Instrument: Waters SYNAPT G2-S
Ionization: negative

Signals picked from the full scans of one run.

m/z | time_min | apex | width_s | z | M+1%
718.752 | 1.44 | 4.0e2 | 48 | - | -
770.768 | 1.44 | 3.2e2 | 18 | - | -
550.840 | 1.44 | 3.0e2 | 29 | - | -
491.799 | 1.44 | 2.9e2 | 5 | - | -
444.890 | 1.44 | 2.8e2 | 5 | - | -
508.844 | 1.44 | 2.6e2 | 10 | - | -
666.736 | 1.44 | 2.6e2 | 7 | - | -
660.814 | 1.44 | 2.4e2 | 11 | - | -
792.855 | 1.44 | 2.1e2 | 30 | - | -
436.877 | 1.44 | 2.0e2 | 18 | - | -
565.808 | 1.44 | 1.8e2 | 9 | - | -
524.885 | 1.45 | 6.6e2 | 55 | - | -
390.893 | 1.45 | 3.9e2 | 20 | - | -
168.906 | 1.45 | 3.7e2 | 13 | - | -
196.904 | 1.45 | 3.6e2 | 23 | - | -
166.866 | 1.45 | 2.7e2 | 64 | - | -
365.887 | 1.45 | 2.5e2 | 30 | - | -
626.776 | 1.45 | 2.4e2 | 29 | - | -
512.787 | 1.45 | 2.3e2 | 7 | - | -
574.756 | 1.45 | 1.8e2 | 8 | - | -
656.882 | 1.47 | 7.1e2 | 37 | - | -
195.907 | 1.47 | 5.2e2 | 26 | - | -
648.753 | 1.47 | 3.8e2 | 11 | - | -
151.924 | 1.47 | 3.4e2 | 44 | - | -
535.842 | 1.47 | 2.8e2 | 41 | - | -
603.825 | 1.47 | 2.7e2 | 7 | - | -
379.853 | 1.47 | 2.1e2 | 21 | - | -
271.874 | 1.50 | 6.4e2 | 13 | - | -
529.790 | 1.50 | 3.4e2 | 33 | - | -
440.852 | 1.50 | 2.3e2 | 24 | - | -
467.853 | 1.50 | 1.7e2 | 8 | - | -
234.870 | 1.52 | 4.9e2 | 15 | - | -
558.790 | 1.52 | 3.9e2 | 23 | - | -
370.888 | 1.52 | 3.4e2 | 8 | - | -
458.878 | 1.52 | 3.3e2 | 11 | - | -
132.905 | 1.52 | 3.0e2 | 32 | - | -
627.781 | 1.52 | 2.6e2 | 10 | - | -
618.795 | 1.52 | 2.2e2 | 6 | - | -
420.810 | 1.52 | 1.9e2 | 23 | - | -
250.964 | 1.53 | 3.8e2 | 20 | - | -
507.807 | 1.53 | 3.8e2 | 14 | - | -
261.846 | 1.53 | 3.4e2 | 23 | - | -
243.947 | 1.53 | 2.5e2 | 15 | - | -
482.852 | 1.53 | 2.5e2 | 6 | - | -
326.836 | 1.53 | 1.9e2 | 18 | - | -
314.907 | 1.55 | 4.6e2 | 75 | - | -
496.887 | 1.55 | 2.7e2 | 44 | - | -
494.909 | 1.55 | 2.6e2 | 27 | - | -
516.830 | 1.55 | 1.9e2 | 18 | - | -
195.913 | 1.57 | 4.4e2 | 5 | - | -
331.880 | 1.57 | 3.4e2 | 19 | - | -
227.883 | 1.57 | 3.3e2 | 12 | - | -
488.891 | 1.57 | 3.0e2 | 24 | - | -
580.774 | 1.57 | 3.0e2 | 19 | - | -
598.848 | 1.57 | 2.9e2 | 19 | - | -
317.880 | 1.57 | 2.2e2 | 17 | - | -
340.833 | 1.57 | 2.1e2 | 8 | - | -
722.829 | 1.59 | 4.2e2 | 28 | - | -
670.818 | 1.59 | 3.5e2 | 15 | - | -
544.827 | 1.59 | 3.5e2 | 34 | - | -
256.911 | 1.59 | 3.1e2 | 28 | - | -
274.885 | 1.59 | 3.1e2 | 10 | - | -
372.901 | 1.59 | 3.1e2 | 45 | - | -
134.866 | 1.59 | 2.6e2 | 34 | - | -
184.950 | 1.59 | 2.4e2 | 11 | - | -
423.813 | 1.59 | 2.3e2 | 9 | - | -
323.220 | 1.60 | 5.0e2 | 24 | - | -
290.888 | 1.60 | 4.5e2 | 19 | - | -
102.972 | 1.60 | 3.8e2 | 19 | - | -
246.920 | 1.60 | 3.0e2 | 67 | - | -
530.862 | 1.60 | 2.3e2 | 39 | - | -
854.733 | 1.60 | 2.2e2 | 10 | - | -
674.778 | 1.60 | 2.1e2 | 10 | - | -
262.892 | 1.62 | 4.3e2 | 63 | - | -
476.843 | 1.62 | 4.1e2 | 20 | - | -
232.915 | 1.62 | 3.7e2 | 14 | - | -
492.810 | 1.62 | 3.5e2 | 19 | - | -
460.867 | 1.62 | 3.1e2 | 12 | - | -
264.853 | 1.62 | 2.8e2 | 12 | - | -
716.752 | 1.62 | 2.4e2 | 12 | - | -
604.827 | 1.62 | 2.3e2 | 13 | - | -
550.804 | 1.62 | 2.3e2 | 14 | - | -
580.845 | 1.62 | 1.8e2 | 9 | - | -
478.842 | 1.62 | 1.6e2 | 10 | - | -
376.882 | 1.64 | 4.9e2 | 14 | - | -
702.785 | 1.64 | 4.2e2 | 20 | - | -
165.903 | 1.64 | 3.6e2 | 25 | - | -
132.868 | 1.64 | 2.7e2 | 24 | - | -
276.949 | 1.64 | 2.3e2 | 22 | - | -
602.862 | 1.64 | 2.2e2 | 21 | - | -
224.999 | 1.64 | 1.8e2 | 9 | - | -
460.838 | 1.65 | 5.8e2 | 9 | - | -
332.879 | 1.65 | 4.3e2 | 33 | - | -
379.920 | 1.65 | 3.2e2 | 17 | - | -
612.815 | 1.65 | 2.9e2 | 6 | - | -
587.859 | 1.65 | 2.1e2 | 6 | - | -
186.939 | 1.65 | 2.1e2 | 18 | - | -
692.756 | 1.65 | 2.0e2 | 9 | - | -
582.843 | 1.65 | 1.9e2 | 9 | - | -
664.797 | 1.68 | 4.0e2 | 10 | - | -
322.915 | 1.68 | 2.8e2 | 9 | - | -
686.810 | 1.68 | 2.7e2 | 21 | - | -
648.765 | 1.68 | 2.6e2 | 11 | - | -
192.910 | 1.68 | 2.5e2 | 33 | - | -
451.883 | 1.68 | 2.2e2 | 8 | - | -
214.912 | 1.70 | 2.7e2 | 73 | - | -
550.837 | 1.70 | 2.5e2 | 9 | - | -
261.890 | 1.70 | 2.4e2 | 10 | - | -
330.840 | 1.70 | 1.9e2 | 28 | - | -
246.885 | 1.70 | 1.8e2 | 10 | - | -
236.870 | 1.72 | 2.8e2 | 42 | - | -
646.853 | 1.72 | 2.4e2 | 9 | - | -
502.898 | 1.73 | 5.0e2 | 17 | - | -
400.867 | 1.73 | 4.4e2 | 31 | - | -
390.887 | 1.73 | 3.3e2 | 8 | - | -
292.889 | 1.73 | 2.9e2 | 7 | - | -
770.771 | 1.73 | 2.4e2 | 11 | - | -
625.780 | 1.73 | 2.0e2 | 21 | - | -
376.877 | 1.75 | 4.1e2 | 9 | - | -
550.812 | 1.75 | 3.8e2 | 9 | - | -
482.855 | 1.75 | 3.0e2 | 6 | - | -
514.790 | 1.75 | 2.7e2 | 16 | - | -
589.900 | 1.75 | 2.4e2 | 13 | - | -
678.779 | 1.75 | 2.3e2 | 9 | - | -
210.904 | 1.75 | 2.0e2 | 41 | - | -
712.736 | 1.75 | 1.8e2 | 5 | - | -
408.858 | 1.77 | 5.2e2 | 13 | - | -
497.817 | 1.77 | 3.4e2 | 72 | - | -
597.776 | 1.77 | 2.5e2 | 38 | - | -
467.855 | 1.77 | 2.5e2 | 11 | - | -
102.972 | 1.77 | 2.4e2 | 4 | - | -
612.783 | 1.77 | 2.2e2 | 20 | - | -
320.850 | 1.77 | 2.0e2 | 21 | - | -
566.812 | 1.79 | 7.2e2 | 27 | - | -
322.902 | 1.79 | 5.1e2 | 31 | - | -
444.873 | 1.79 | 3.7e2 | 7 | - | -
489.800 | 1.79 | 3.7e2 | 21 | - | -
156.895 | 1.79 | 3.4e2 | 66 | - | -
560.791 | 1.79 | 3.1e2 | 17 | - | -
544.824 | 1.79 | 3.0e2 | 7 | - | -
452.879 | 1.79 | 2.8e2 | 15 | - | -
384.872 | 1.79 | 2.4e2 | 11 | - | -
456.859 | 1.79 | 2.3e2 | 13 | - | -
216.943 | 1.79 | 2.3e2 | 22 | - | -
239.870 | 1.79 | 2.3e2 | 9 | - | -
592.831 | 1.79 | 2.1e2 | 9 | - | -
680.760 | 1.79 | 2.0e2 | 5 | - | -
399.833 | 1.79 | 1.6e2 | 9 | - | -
268.867 | 1.79 | 1.5e2 | 11 | - | -
534.878 | 1.80 | 3.3e2 | 22 | - | -
633.793 | 1.80 | 2.7e2 | 11 | - | -
176.929 | 1.80 | 2.6e2 | 26 | - | -
666.832 | 1.80 | 2.2e2 | 10 | - | -
308.917 | 1.82 | 4.3e2 | 41 | - | -
453.925 | 1.82 | 3.7e2 | 35 | - | -
576.861 | 1.82 | 3.7e2 | 9 | - | -
728.843 | 1.82 | 3.0e2 | 11 | - | -
696.767 | 1.82 | 2.8e2 | 15 | - | -
341.861 | 1.82 | 2.7e2 | 12 | - | -
784.738 | 1.82 | 2.4e2 | 20 | - | -
458.886 | 1.82 | 2.0e2 | 6 | - | -
734.723 | 1.82 | 1.7e2 | 4 | - | -
650.771 | 1.84 | 4.3e2 | 4 | - | -
434.910 | 1.84 | 4.3e2 | 8 | - | -
544.831 | 1.84 | 4.0e2 | 9 | - | -
262.927 | 1.84 | 3.3e2 | 23 | - | -
89.024 | 1.84 | 2.8e2 | 20 | - | -
724.762 | 1.84 | 2.7e2 | 20 | - | -
399.867 | 1.84 | 2.7e2 | 26 | - | -
692.832 | 1.84 | 2.5e2 | 12 | - | -
716.741 | 1.84 | 2.3e2 | 10 | - | -
388.911 | 1.87 | 4.6e2 | 13 | - | -
420.809 | 1.87 | 2.6e2 | 14 | - | -
647.761 | 1.87 | 2.2e2 | 8 | - | -
596.845 | 1.88 | 3.9e2 | 31 | - | -
218.982 | 1.88 | 3.1e2 | 40 | - | -
184.950 | 1.88 | 2.8e2 | 8 | - | -
805.735 | 1.88 | 1.6e2 | 11 | - | -
421.810 | 1.90 | 4.1e2 | 75 | - | -
536.840 | 1.90 | 3.1e2 | 50 | - | -
476.837 | 1.90 | 2.9e2 | 28 | - | -
475.840 | 1.90 | 2.8e2 | 15 | - | -
261.891 | 1.90 | 2.7e2 | 18 | - | -
227.884 | 1.90 | 2.7e2 | 11 | - | -
426.860 | 1.90 | 2.6e2 | 53 | - | -
416.894 | 1.90 | 2.6e2 | 14 | - | -
439.819 | 1.90 | 2.0e2 | 9 | - | -
352.916 | 1.92 | 5.3e2 | 9 | - | -
580.836 | 1.92 | 4.2e2 | 33 | - | -
558.791 | 1.92 | 3.6e2 | 20 | - | -
182.955 | 1.92 | 2.6e2 | 15 | - | -
790.816 | 1.92 | 2.4e2 | 5 | - | -
358.937 | 1.92 | 2.3e2 | 24 | - | -
738.806 | 1.92 | 2.1e2 | 9 | - | -
379.818 | 1.92 | 2.1e2 | 8 | - | -
186.940 | 1.93 | 2.8e2 | 18 | - | -
670.813 | 1.95 | 5.9e2 | 26 | - | -
240.929 | 1.95 | 4.4e2 | 51 | - | -
384.881 | 1.95 | 2.8e2 | 14 | - | -
168.906 | 1.95 | 2.7e2 | 9 | - | -
686.777 | 1.95 | 2.5e2 | 24 | - | -
318.951 | 1.95 | 2.2e2 | 4 | - | -
461.805 | 1.95 | 2.2e2 | 8 | - | -
618.798 | 1.95 | 1.9e2 | 18 | - | -
536.879 | 1.95 | 1.8e2 | 12 | - | -
284.931 | 1.97 | 4.5e2 | 79 | - | -
476.841 | 1.97 | 3.7e2 | 21 | - | -
604.829 | 1.97 | 3.2e2 | 11 | - | -
650.762 | 1.97 | 2.9e2 | 16 | - | -
514.787 | 1.97 | 2.9e2 | 10 | - | -
499.825 | 1.97 | 2.3e2 | 9 | - | -
448.843 | 1.97 | 2.3e2 | 6 | - | -
752.740 | 1.97 | 2.1e2 | 7 | - | -
664.831 | 1.99 | 3.6e2 | 24 | - | -
227.877 | 1.99 | 3.0e2 | 10 | - | -
535.840 | 1.99 | 2.2e2 | 20 | - | -
244.878 | 1.99 | 2.2e2 | 11 | - | -
516.837 | 1.99 | 2.1e2 | 16 | - | -
514.856 | 1.99 | 2.1e2 | 17 | - | -
341.865 | 1.99 | 2.1e2 | 8 | - | -
210.904 | 1.99 | 2.0e2 | 8 | - | -
266.869 | 1.99 | 1.8e2 | 17 | - | -
491.804 | 2.00 | 3.6e2 | 12 | - | -
488.892 | 2.00 | 3.0e2 | 21 | - | -
770.774 | 2.00 | 2.8e2 | 28 | - | -
496.887 | 2.00 | 2.8e2 | 17 | - | -
696.765 | 2.00 | 2.6e2 | 7 | - | -
524.812 | 2.00 | 2.6e2 | 6 | - | -
150.938 | 2.00 | 2.5e2 | 23 | - | -
786.746 | 2.00 | 2.4e2 | 13 | - | -
848.705 | 2.00 | 1.7e2 | 11 | - | -
444.889 | 2.02 | 2.7e2 | 16 | - | -
239.871 | 2.02 | 2.3e2 | 20 | - | -
754.760 | 2.02 | 2.1e2 | 13 | - | -
644.849 | 2.02 | 2.1e2 | 20 | - | -
492.807 | 2.05 | 3.7e2 | 77 | - | -
534.869 | 2.05 | 3.2e2 | 21 | - | -
152.916 | 2.05 | 3.2e2 | 22 | - | -
311.933 | 2.05 | 2.4e2 | 16 | - | -
331.880 | 2.05 | 2.2e2 | 23 | - | -
744.772 | 2.05 | 1.8e2 | 11 | - | -
556.821 | 2.07 | 4.0e2 | 11 | - | -
376.908 | 2.07 | 4.0e2 | 10 | - | -
508.840 | 2.07 | 2.4e2 | 31 | - | -
750.716 | 2.07 | 2.3e2 | 8 | - | -
396.872 | 2.07 | 2.0e2 | 18 | - | -
422.815 | 2.08 | 3.2e2 | 8 | - | -
245.878 | 2.08 | 3.0e2 | 15 | - | -
195.904 | 2.08 | 2.6e2 | 11 | - | -
672.811 | 2.08 | 2.6e2 | 8 | - | -
416.891 | 2.08 | 2.2e2 | 7 | - | -
527.181 | 2.08 | 1.7e2 | 14 | - | -
650.866 | 2.10 | 5.5e2 | 23 | - | -
262.854 | 2.10 | 5.4e2 | 38 | - | -
612.813 | 2.10 | 3.9e2 | 11 | - | -
324.897 | 2.10 | 3.1e2 | 66 | - | -
792.856 | 2.10 | 2.1e2 | 10 | - | -
164.896 | 2.10 | 1.9e2 | 22 | - | -
249.964 | 2.12 | 5.7e2 | 7 | - | -
596.811 | 2.12 | 5.3e2 | 39 | - | -
368.891 | 2.12 | 4.2e2 | 7 | - | -
722.829 | 2.12 | 4.0e2 | 44 | - | -
178.949 | 2.12 | 3.8e2 | 94 | - | -
162.956 | 2.12 | 2.9e2 | 17 | - | -
728.844 | 2.12 | 2.9e2 | 43 | - | -
165.903 | 2.12 | 2.8e2 | 16 | - | -
456.858 | 2.12 | 2.6e2 | 7 | - | -
635.796 | 2.12 | 2.2e2 | 7 | - | -
180.912 | 2.12 | 2.2e2 | 32 | - | -
592.799 | 2.12 | 2.0e2 | 10 | - | -
158.893 | 2.12 | 1.9e2 | 12 | - | -
246.883 | 2.12 | 1.8e2 | 8 | - | -
86.977 | 2.12 | 1.5e2 | 9 | - | -
243.948 | 2.13 | 2.9e2 | 14 | - | -
588.856 | 2.13 | 2.2e2 | 13 | - | -
206.898 | 2.13 | 1.6e2 | 9 | - | -
322.905 | 2.15 | 6.2e2 | 24 | - | -
290.888 | 2.15 | 5.0e2 | 39 | - | -
550.841 | 2.15 | 3.8e2 | 38 | - | -
465.846 | 2.15 | 3.4e2 | 71 | - | -
379.922 | 2.15 | 3.3e2 | 26 | - | -
560.794 | 2.15 | 3.3e2 | 5 | - | -
716.813 | 2.15 | 2.2e2 | 10 | - | -
240.870 | 2.17 | 5.0e2 | 98 | - | -
648.826 | 2.17 | 4.7e2 | 8 | - | -
102.949 | 2.17 | 3.1e2 | 11 | - | -
467.854 | 2.17 | 2.7e2 | 11 | - | -
439.818 | 2.17 | 2.6e2 | 7 | - | -
236.870 | 2.17 | 2.3e2 | 19 | - | -
550.808 | 2.17 | 2.0e2 | 20 | - | -
408.855 | 2.19 | 3.7e2 | 16 | - | -
242.873 | 2.19 | 3.4e2 | 20 | - | -
447.841 | 2.19 | 2.6e2 | 17 | - | -
559.786 | 2.19 | 2.6e2 | 10 | - | -
627.780 | 2.19 | 1.8e2 | 8 | - | -
328.839 | 2.19 | 1.7e2 | 11 | - | -
498.826 | 2.20 | 6.6e2 | 15 | - | -
256.910 | 2.20 | 4.5e2 | 10 | - | -
489.802 | 2.20 | 3.8e2 | 23 | - | -
329.872 | 2.20 | 3.3e2 | 55 | - | -
376.874 | 2.23 | 3.4e2 | 10 | - | -
536.836 | 2.23 | 3.2e2 | 7 | - | -
323.854 | 2.23 | 2.4e2 | 9 | - | -
145.931 | 2.23 | 2.2e2 | 5 | - | -
183.914 | 2.23 | 2.2e2 | 11 | - | -
230.955 | 2.23 | 1.9e2 | 9 | - | -
520.864 | 2.23 | 1.8e2 | 10 | - | -
528.859 | 2.25 | 5.5e2 | 20 | - | -
435.854 | 2.25 | 5.2e2 | 38 | - | -
718.750 | 2.25 | 3.2e2 | 23 | - | -
134.866 | 2.25 | 2.9e2 | 16 | - | -
650.773 | 2.25 | 2.5e2 | 11 | - | -
166.925 | 2.25 | 2.3e2 | 26 | - | -
594.855 | 2.25 | 2.1e2 | 15 | - | -
182.955 | 2.25 | 2.1e2 | 8 | - | -
670.849 | 2.25 | 1.8e2 | 8 | - | -
291.884 | 2.27 | 2.6e2 | 12 | - | -
598.850 | 2.27 | 2.5e2 | 25 | - | -
524.844 | 2.27 | 2.4e2 | 22 | - | -
216.944 | 2.27 | 2.4e2 | 10 | - | -
192.910 | 2.27 | 2.3e2 | 25 | - | -
132.868 | 2.27 | 2.3e2 | 19 | - | -
648.762 | 2.27 | 2.3e2 | 20 | - | -
416.896 | 2.27 | 2.1e2 | 10 | - | -
340.869 | 2.28 | 6.1e2 | 12 | - | -
604.822 | 2.28 | 2.6e2 | 15 | - | -
436.877 | 2.28 | 1.9e2 | 6 | - | -
592.832 | 2.28 | 1.6e2 | 15 | - | -
300.904 | 2.30 | 4.9e2 | 14 | - | -
458.878 | 2.30 | 4.3e2 | 27 | - | -
114.990 | 2.30 | 3.9e2 | 18 | - | -
565.806 | 2.30 | 2.7e2 | 25 | - | -
452.877 | 2.30 | 2.6e2 | 14 | - | -
342.871 | 2.30 | 2.3e2 | 26 | - | -
459.194 | 2.30 | 2.3e2 | 12 | - | -
150.939 | 2.30 | 2.3e2 | 9 | - | -
460.872 | 2.32 | 4.4e2 | 44 | - | -
610.804 | 2.32 | 3.3e2 | 21 | - | -
796.831 | 2.32 | 2.4e2 | 12 | - | -
597.775 | 2.32 | 2.3e2 | 9 | - | -
208.961 | 2.33 | 4.7e2 | 41 | - | -
724.763 | 2.33 | 2.1e2 | 8 | - | -
294.887 | 2.33 | 1.8e2 | 10 | - | -
274.884 | 2.35 | 4.6e2 | 38 | - | -
240.872 | 2.35 | 4.0e2 | 8 | - | -
360.974 | 2.35 | 3.3e2 | 22 | - | -
290.884 | 2.35 | 3.1e2 | 22 | - | -
738.798 | 2.35 | 3.1e2 | 27 | - | -
504.862 | 2.35 | 2.8e2 | 27 | - | -
243.947 | 2.35 | 2.8e2 | 20 | - | -
604.867 | 2.35 | 2.7e2 | 10 | - | -
748.745 | 2.35 | 2.5e2 | 14 | - | -
248.900 | 2.37 | 3.7e2 | 58 | - | -
650.767 | 2.37 | 3.2e2 | 20 | - | -
519.870 | 2.37 | 2.2e2 | 21 | - | -
366.927 | 2.39 | 5.6e2 | 4 | - | -
786.732 | 2.39 | 3.3e2 | 28 | - | -
132.927 | 2.39 | 2.1e2 | 15 | - | -
684.810 | 2.39 | 1.9e2 | 7 | - | -
644.819 | 2.39 | 1.6e2 | 8 | - | -
420.904 | 2.41 | 4.3e2 | 11 | - | -
291.883 | 2.41 | 3.6e2 | 38 | - | -
376.880 | 2.41 | 3.3e2 | 39 | - | -
102.971 | 2.41 | 3.2e2 | 37 | - | -
399.867 | 2.41 | 3.1e2 | 16 | - | -
250.965 | 2.41 | 3.0e2 | 20 | - | -
245.894 | 2.41 | 2.4e2 | 22 | - | -
162.956 | 2.41 | 1.6e2 | 19 | - | -
195.913 | 2.43 | 5.2e2 | 14 | - | -
576.828 | 2.43 | 2.6e2 | 6 | - | -
447.909 | 2.43 | 2.5e2 | 22 | - | -
216.945 | 2.43 | 2.5e2 | 8 | - | -
533.836 | 2.43 | 2.4e2 | 17 | - | -
230.884 | 2.43 | 2.3e2 | 6 | - | -
379.852 | 2.43 | 2.2e2 | 11 | - | -
254.926 | 2.45 | 5.8e2 | 18 | - | -
526.865 | 2.45 | 3.6e2 | 33 | - | -
678.800 | 2.45 | 2.6e2 | 13 | - | -
594.853 | 2.45 | 2.5e2 | 7 | - | -
431.838 | 2.45 | 2.2e2 | 29 | - | -
542.819 | 2.45 | 2.1e2 | 9 | - | -
262.928 | 2.45 | 1.7e2 | 13 | - | -
716.750 | 2.45 | 1.7e2 | 9 | - | -
436.854 | 2.45 | 1.6e2 | 8 | - | -
185.884 | 2.45 | 1.3e2 | 10 | - | -
308.893 | 2.47 | 3.1e2 | 19 | - | -
754.802 | 2.47 | 3.0e2 | 15 | - | -
244.878 | 2.47 | 2.9e2 | 11 | - | -
646.855 | 2.47 | 2.4e2 | 13 | - | -
416.893 | 2.47 | 2.2e2 | 14 | - | -
176.961 | 2.47 | 2.0e2 | 8 | - | -
461.801 | 2.47 | 2.0e2 | 16 | - | -
252.938 | 2.47 | 1.4e2 | 10 | - | -
580.838 | 2.48 | 5.4e2 | 26 | - | -
408.851 | 2.48 | 4.2e2 | 12 | - | -
422.818 | 2.48 | 2.6e2 | 9 | - | -
328.903 | 2.48 | 2.2e2 | 25 | - | -
89.025 | 2.50 | 3.7e2 | 18 | - | -
151.924 | 2.50 | 3.7e2 | 40 | - | -
440.852 | 2.50 | 3.1e2 | 33 | - | -
